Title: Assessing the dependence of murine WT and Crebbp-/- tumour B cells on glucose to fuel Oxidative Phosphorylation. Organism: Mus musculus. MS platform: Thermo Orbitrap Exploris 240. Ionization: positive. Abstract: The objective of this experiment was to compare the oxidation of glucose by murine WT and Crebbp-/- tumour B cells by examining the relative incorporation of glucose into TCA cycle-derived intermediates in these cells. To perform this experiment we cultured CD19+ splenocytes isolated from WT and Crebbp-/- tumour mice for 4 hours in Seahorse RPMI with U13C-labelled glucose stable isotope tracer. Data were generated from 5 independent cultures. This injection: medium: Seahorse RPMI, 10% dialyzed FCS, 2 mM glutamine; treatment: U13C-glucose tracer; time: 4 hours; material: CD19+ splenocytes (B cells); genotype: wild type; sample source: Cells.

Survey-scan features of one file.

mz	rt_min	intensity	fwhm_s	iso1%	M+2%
446.169	5.86	2.0e5	69	-	-
315.301	5.86	1.0e5	176	-	-
536.141	5.86	8.2e4	21	-	-
293.633	5.86	6.9e4	10	-	-
283.263	5.86	4.8e4	8	-	-
240.109	5.88	1.7e5	11	-	-
102.091	5.88	7.9e4	14	-	-
243.134	5.88	4.5e4	110	-	-
616.177	5.88	4.4e4	41	-	-
190.107	5.90	4.9e5	30	-	-
212.089	5.90	4.8e5	13	-	-
194.102	5.90	5.6e4	41	-	-
168.066	5.93	4.9e4	13	-	-
190.107	5.94	4.8e5	22	-	-
291.069	5.94	5.6e4	21	-	-
175.123	5.96	8.4e5	7	-	-
186.124	5.96	5.3e5	9	-	-
98.071	5.96	1.4e5	7	-	-
317.171	5.96	5.5e4	38	-	-
171.108	5.96	4.4e4	7	-	-
657.256	5.97	5.7e4	72	-	-
281.150	5.97	5.2e4	93	-	-
70.065	5.99	4.9e5	5	-	-
212.033	5.99	5.4e4	13	-	-
238.092	5.99	4.4e4	15	-	-
117.068	6.00	1.1e5	5	-	-
226.993	6.00	4.4e4	27	-	-
239.200	6.00	4.3e4	40	-	-
147.092	6.04	5.8e5	17	-	-
430.597	6.04	4.9e4	16	-	-
371.123	6.04	4.8e4	7	-	-
116.054	6.04	4.8e4	6	-	-
117.068	6.05	1.6e5	5	-	-
116.074	6.05	1.4e5	8	-	-
256.059	6.05	6.4e4	10	-	-
499.285	6.05	5.5e4	12	-	-
428.239	6.05	4.8e4	14	-	-
116.080	6.05	4.7e4	8	-	-
116.063	6.05	4.5e4	8	-	-
309.148	6.07	8.0e4	16	-	-
